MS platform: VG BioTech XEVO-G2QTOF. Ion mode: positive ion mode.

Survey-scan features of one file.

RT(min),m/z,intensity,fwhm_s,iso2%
6.90,993.996,3.2e2,1,-
6.90,957.494,2.9e2,0,-
6.90,977.549,6.3e2,1,-
6.90,992.510,6.0e2,3,-
6.90,498.219,3.9e2,2,-
6.90,1003.495,7.0e2,2,-
6.90,514.235,5.6e2,3,-
6.90,749.375,6.9e2,3,-
6.90,281.156,6.5e2,3,-
6.90,1019.589,6.2e2,3,-
6.90,1014.471,5.8e2,1,-
6.90,263.142,4.9e2,2,-
6.90,1003.997,3.9e2,2,-
6.90,527.229,6.9e2,1,-
6.90,497.719,5.3e2,1,-
6.90,472.270,4.5e2,1,-
6.90,509.244,3.6e2,2,-
6.90,109.063,3.4e2,1,-
6.90,996.523,7.5e2,2,-
6.90,283.627,6.1e2,3,-
6.90,151.079,3.8e2,1,-
6.90,991.549,3.3e2,1,-
6.90,292.610,3.3e2,1,-
6.90,453.267,3.2e2,1,-
6.90,1026.434,3.2e2,1,-
6.90,977.519,3.1e2,1,-
6.90,303.117,3.1e2,1,-
6.91,1003.503,5.5e2,1,-
6.91,509.259,4.5e2,2,-
6.91,285.180,3.5e2,1,-
6.91,1000.980,3.0e2,1,-
6.91,497.222,7.2e2,2,-
6.91,760.363,5.7e2,1,-
6.91,266.631,5.6e2,4,-
6.91,151.076,4.4e2,1,-
6.91,750.378,3.2e2,2,-
6.91,977.558,3.1e2,1,-
6.91,1014.488,4.7e2,1,-
6.92,506.743,7.1e2,4,-
6.92,996.492,4.7e2,1,-
6.92,285.103,5.5e2,1,-
6.92,757.346,4.7e2,1,-
6.92,281.151,3.7e2,2,-
6.92,526.239,4.4e2,1,-
6.92,171.079,3.8e2,2,-
6.92,533.327,7.9e2,1,-
6.92,228.193,5.6e2,3,-
6.92,285.108,5.0e2,0,-
6.92,996.507,4.5e2,1,-
6.93,228.197,7.2e2,4,-
6.93,1001.490,5.6e2,0,-
6.93,305.121,3.8e2,1,-
6.93,171.084,3.4e2,1,-
6.93,304.619,4.2e2,1,-
6.93,534.338,2.9e2,1,-
6.93,505.301,6.9e2,1,-
6.94,526.231,5.0e2,1,-
6.94,285.105,3.1e2,1,-
6.94,530.323,3.1e2,2,-
6.94,302.177,3.3e2,1,-
6.94,530.304,3.6e2,2,-
6.94,110.020,3.5e2,1,-
6.95,195.995,2.9e2,0,-
6.95,505.305,5.9e2,1,-
6.95,169.977,3.0e2,1,-
6.95,184.988,3.1e2,1,-
6.95,158.962,6.1e2,1,-
6.95,284.179,5.2e2,1,-
6.95,1018.592,3.3e2,0,-
6.95,1019.582,3.0e2,0,-
6.95,1011.467,6.2e2,1,-
6.96,111.522,3.1e2,1,-
6.96,526.233,3.1e2,2,-
6.96,304.114,3.7e2,1,-
6.96,139.988,3.6e2,1,-
6.96,1011.503,3.3e2,1,-
6.97,533.336,3.4e2,1,-
6.97,283.606,3.6e2,1,-
6.97,90.505,2.9e2,0,-
6.97,158.961,7.8e2,5,-
6.98,267.173,3.2e2,1,-
6.98,188.958,2.9e2,2,-
6.98,530.311,3.6e2,1,-
6.98,435.263,3.1e2,1,-
6.98,470.253,4.9e2,0,-
6.99,184.985,3.8e2,2,-
6.99,516.333,4.7e2,3,-
6.99,441.306,4.7e2,2,-
6.99,471.279,4.4e2,2,-
7.00,532.322,5.4e2,1,-
7.00,470.263,3.2e2,2,-
7.00,453.259,3.7e2,1,-
7.00,509.230,4.1e2,3,-
7.00,405.276,4.3e2,1,-
7.00,184.981,2.9e2,2,-
7.01,279.095,3.3e2,1,-
7.01,451.252,3.4e2,1,-
7.01,423.287,3.0e2,1,-
7.01,417.238,3.0e2,1,-
7.01,267.175,6.9e2,2,-
7.01,265.155,4.5e2,1,-
7.01,504.307,3.8e2,0,-
7.01,441.298,4.1e2,1,-
7.01,435.253,5.2e2,2,-
7.01,110.019,3.0e2,2,-
7.02,488.301,6.4e2,2,-
7.03,471.279,3.5e2,0,-
7.04,417.238,3.1e2,1,-
7.05,293.211,3.0e2,0,-
7.06,469.265,3.5e2,1,-
7.07,139.988,4.2e2,1,-
7.09,113.017,2.9e2,1,-
7.10,169.084,3.1e2,1,-
7.10,169.976,3.3e2,1,-
7.10,110.020,3.5e2,4,-
7.14,453.265,5.3e2,1,-
7.15,90.506,3.1e2,2,-
7.15,111.521,3.5e2,2,-
7.15,301.186,3.2e2,1,-
7.15,506.314,2.9e2,1,-
7.15,186.957,3.0e2,1,-
7.16,453.270,5.4e2,1,-
7.16,283.171,5.7e2,2,-
7.17,171.102,5.3e2,3,-
7.17,435.252,5.8e2,3,-
7.17,534.344,3.5e2,2,-
7.18,506.308,2.9e2,1,-
7.18,184.984,4.6e2,2,-
7.19,283.167,4.7e2,1,-
7.19,453.257,5.1e2,1,-
7.19,415.228,7.0e2,1,-
7.19,453.262,5.2e2,3,-
7.19,435.243,4.7e2,2,-
7.21,452.250,6.7e2,2,-
7.21,487.290,5.1e2,1,-
7.21,111.522,3.2e2,2,-
7.21,110.021,2.9e2,1,-
7.22,130.967,2.9e2,1,-
7.23,515.327,3.5e2,1,-
7.24,515.321,5.3e2,1,-
7.24,416.223,3.3e2,1,-
7.24,184.986,4.0e2,3,-
7.24,90.506,3.2e2,1,-
7.25,452.255,4.8e2,1,-
7.26,486.283,6.9e2,1,-
7.26,515.311,3.8e2,1,-
7.27,204.138,3.4e2,3,-
7.27,90.504,3.3e2,2,-
7.30,184.982,3.3e2,2,-
7.31,514.310,3.2e2,3,-
7.31,283.171,4.8e2,1,-
7.31,90.506,4.0e2,1,-
7.32,184.986,4.7e2,5,-
7.32,130.965,2.9e2,0,-
7.33,139.988,3.8e2,3,-
7.34,486.289,3.2e2,2,-
7.34,253.218,2.9e2,1,-
7.34,184.983,3.9e2,3,-
7.34,110.020,4.5e2,2,-
7.35,283.169,3.7e2,2,-
7.35,311.206,3.6e2,1,-
7.36,153.127,3.2e2,1,-
7.36,128.950,3.0e2,1,-
7.37,453.260,5.1e2,0,-
7.37,436.258,8.0e2,1,-
7.37,284.612,3.4e2,1,-
7.37,312.214,2.9e2,1,-
7.38,184.986,6.0e2,1,-
7.38,471.268,3.3e2,1,-
7.39,293.189,6.9e2,1,-
7.39,453.265,6.2e2,2,-
7.39,284.616,3.1e2,1,-
7.40,267.177,5.9e2,1,-
7.40,471.274,3.8e2,1,-
7.42,453.264,4.6e2,1,-
7.42,110.020,4.0e2,0,-
7.43,261.051,4.4e2,1,-
7.43,435.247,5.6e2,1,-
7.43,223.096,5.2e2,3,-
7.44,245.078,4.9e2,3,-
7.44,139.987,3.4e2,5,-
7.44,150.027,7.7e2,3,-
7.44,261.054,3.4e2,2,-
7.45,184.988,3.9e2,1,-
7.46,163.042,3.4e2,1,-
7.46,110.019,3.7e2,3,-
7.48,90.506,3.8e2,1,-
7.49,387.178,2.9e2,0,-
7.49,139.988,4.5e2,3,-
7.51,251.201,3.7e2,2,-
7.52,184.985,5.1e2,6,-
7.54,110.020,3.5e2,1,-
7.55,316.286,4.9e2,4,-
7.55,111.521,4.0e2,2,-
7.55,139.989,3.9e2,4,-
7.56,163.037,3.0e2,1,-
7.56,184.990,3.6e2,2,-
7.56,169.977,3.0e2,2,-
7.57,497.274,3.9e2,2,-
7.61,110.019,3.3e2,1,-
7.63,184.986,4.3e2,6,-
7.63,139.987,4.5e2,3,-
7.67,90.505,4.3e2,2,-
7.68,169.980,3.0e2,0,-
7.69,110.020,4.0e2,1,-
7.70,90.509,4.4e2,1,-
7.70,172.170,6.8e2,2,-
7.71,90.504,4.2e2,1,-
7.72,172.167,4.2e2,1,-
7.74,251.200,3.0e2,1,-
7.74,199.167,2.9e2,1,-
7.76,158.961,6.5e2,2,-
7.76,90.502,3.3e2,1,-
7.77,451.250,8.0e2,2,-
7.77,251.204,3.4e2,1,-
7.78,111.521,3.9e2,3,-
7.82,169.978,2.9e2,2,-
7.82,269.212,3.0e2,2,-
7.82,90.502,3.0e2,2,-
7.84,90.505,3.6e2,4,-
7.85,318.299,4.4e2,2,-
7.85,90.507,5.2e2,1,-
7.86,110.019,4.2e2,5,-
7.87,163.037,2.9e2,2,-
7.87,318.305,3.2e2,1,-
7.88,90.507,3.9e2,3,-
7.89,188.956,3.0e2,1,-
7.90,158.964,5.9e2,1,-
7.90,281.249,3.6e2,1,-
7.93,488.296,2.9e2,1,-
7.93,111.521,4.2e2,4,-
7.94,516.343,3.8e2,1,-
7.94,90.506,4.6e2,1,-
7.94,509.222,4.3e2,2,-
7.95,296.122,3.1e2,1,-
7.95,267.174,7.3e2,4,-
7.95,516.324,7.3e2,1,-
7.95,454.264,3.8e2,2,-
7.95,517.337,3.1e2,2,-
7.95,488.303,7.4e2,2,-
7.95,509.232,7.3e2,3,-
7.95,163.038,2.9e2,2,-
7.96,281.249,3.7e2,3,-
7.96,296.120,3.4e2,1,-
7.97,184.985,6.1e2,9,-
7.97,125.096,3.8e2,2,-
7.97,110.020,3.4e2,2,-
7.97,454.272,3.2e2,1,-
8.01,281.250,4.7e2,1,-
8.03,113.017,3.1e2,3,-
8.03,158.961,5.5e2,9,-
8.03,112.519,3.0e2,2,-
8.03,281.249,2.9e2,1,-
8.04,184.987,6.0e2,3,-
8.06,111.521,4.7e2,2,-
8.07,281.251,3.3e2,3,-
8.09,129.127,3.6e2,2,-
8.12,281.247,3.6e2,2,-
8.12,163.041,3.2e2,2,-
8.14,139.988,5.7e2,2,-
8.14,283.169,3.3e2,1,-
8.14,453.258,3.2e2,1,-
8.15,281.244,3.8e2,1,-
8.15,90.507,3.7e2,2,-
8.16,435.261,3.4e2,1,75
8.16,435.251,5.8e2,2,-
8.16,283.165,3.6e2,1,-
8.16,186.956,3.0e2,1,-
8.16,141.983,3.2e2,1,-
8.16,295.229,3.1e2,1,-
8.16,453.261,4.8e2,3,-
8.17,453.266,4.6e2,1,-
8.17,186.981,2.9e2,1,-
8.17,279.233,3.2e2,1,-
8.17,491.215,3.9e2,1,-
8.18,111.522,3.9e2,3,-
8.18,283.170,3.7e2,1,-
8.19,233.189,3.8e2,2,-
8.19,325.237,5.9e2,3,-
8.20,435.259,3.8e2,1,-
8.20,281.245,3.7e2,2,-
8.22,111.520,4.3e2,2,-
8.24,110.019,3.3e2,2,-
8.24,113.016,3.0e2,1,-
8.24,184.982,4.6e2,1,-
8.25,184.986,6.4e2,8,-
8.25,297.240,3.4e2,1,-
8.27,285.184,2.9e2,2,-
8.28,158.961,5.1e2,1,-
8.28,279.232,4.1e2,3,-
8.28,281.246,3.8e2,5,-
8.29,139.989,4.2e2,2,-
8.29,111.117,3.1e2,1,-
8.29,199.166,3.0e2,1,-
8.33,111.521,5.3e2,4,-
8.33,110.020,3.4e2,3,-
8.34,281.250,3.2e2,3,-
8.35,158.961,4.9e2,5,-
8.36,279.236,3.2e2,2,-
8.36,297.241,3.1e2,1,-
8.37,281.245,3.1e2,2,-
8.37,443.318,4.2e2,1,-
8.38,443.313,4.6e2,1,-
8.39,184.985,5.0e2,3,-
8.40,281.249,3.3e2,1,-
8.40,110.020,3.0e2,3,-
8.40,139.985,4.7e2,1,-
8.41,297.240,3.4e2,1,-
8.42,279.233,4.9e2,2,-
8.42,297.242,3.0e2,2,-
8.43,184.987,5.0e2,0,-
8.43,281.251,3.0e2,1,-
8.44,141.982,3.2e2,2,-
8.45,163.041,3.1e2,1,-
8.46,149.929,2.9e2,2,-
8.47,281.248,3.7e2,2,-
8.47,158.960,3.9e2,2,-
8.47,113.017,3.2e2,2,-
8.48,279.230,3.9e2,1,-
8.49,163.037,3.2e2,1,-
8.49,186.983,3.0e2,2,-
8.50,518.325,6.3e2,2,-
8.50,110.020,2.9e2,3,-
8.51,90.503,3.4e2,1,-
8.52,111.519,4.4e2,1,-
8.52,518.318,4.0e2,1,-
8.53,279.232,4.8e2,2,-
8.53,281.250,5.1e2,0,-
8.54,90.505,5.4e2,3,-
8.54,281.246,4.0e2,1,-
8.55,158.962,4.3e2,2,-
8.55,90.507,4.8e2,1,-
8.55,113.016,3.1e2,2,-
8.56,279.236,4.0e2,1,-
8.57,279.231,5.4e2,1,-
8.57,112.520,3.2e2,3,-
8.58,293.212,3.7e2,1,-
8.59,111.522,5.2e2,6,-
8.62,293.211,7.2e2,3,-
8.63,293.216,5.0e2,1,-
8.63,275.200,3.4e2,2,-
8.64,111.521,5.9e2,3,-
8.65,184.986,7.5e2,10,-
8.67,110.021,3.1e2,1,-
8.68,186.981,3.2e2,1,-
8.68,139.987,5.1e2,6,-
8.69,297.240,3.0e2,2,-
8.70,113.017,3.9e2,1,-
8.70,91.504,3.4e2,1,-
8.71,112.518,4.2e2,1,-
8.73,91.505,3.3e2,1,-
8.73,90.505,5.7e2,2,-
8.75,279.231,4.0e2,4,-
8.76,90.506,5.2e2,4,-
8.76,279.234,4.1e2,3,-
8.76,281.247,3.0e2,2,-
8.76,158.961,4.2e2,3,-
8.78,163.038,3.3e2,1,-
8.79,184.987,5.5e2,3,-
8.81,158.961,3.0e2,1,-
8.82,184.985,6.3e2,5,-
8.82,90.509,3.3e2,1,-
8.83,158.957,3.0e2,4,-
8.86,279.229,3.6e2,2,-
8.87,141.982,2.9e2,2,-
8.87,112.518,3.7e2,1,-
8.87,279.235,3.6e2,1,-
8.88,163.038,4.1e2,1,-
8.89,223.989,3.0e2,1,-
8.90,184.979,3.0e2,1,-
8.91,111.521,6.4e2,1,-
8.91,158.961,4.0e2,3,-
8.92,184.987,6.9e2,2,-
8.92,279.231,3.4e2,3,-
8.94,113.016,3.6e2,2,-
8.94,140.995,2.9e2,2,-
8.97,279.237,3.5e2,1,-
8.98,279.231,3.5e2,3,-
9.01,142.122,3.2e2,1,-
9.02,91.504,3.0e2,1,-
9.03,141.983,3.0e2,3,-
9.03,163.039,3.8e2,1,-
9.05,112.518,3.2e2,3,-
9.05,158.960,3.7e2,2,-
9.06,279.233,3.4e2,3,-
9.07,186.983,3.6e2,1,-
9.07,90.506,5.5e2,3,-
9.08,284.331,7.2e2,4,-
9.08,478.294,7.9e2,3,-
9.08,163.039,3.4e2,1,-
9.09,186.979,3.5e2,1,-
9.10,521.338,4.0e2,1,-
9.11,284.332,4.2e2,1,-
9.11,186.981,3.9e2,1,-
9.12,521.346,5.4e2,3,-
9.12,158.961,3.2e2,3,-
9.12,478.288,3.1e2,1,-
9.13,90.504,4.3e2,2,-
9.14,281.245,3.6e2,1,-
9.14,112.518,3.3e2,2,-
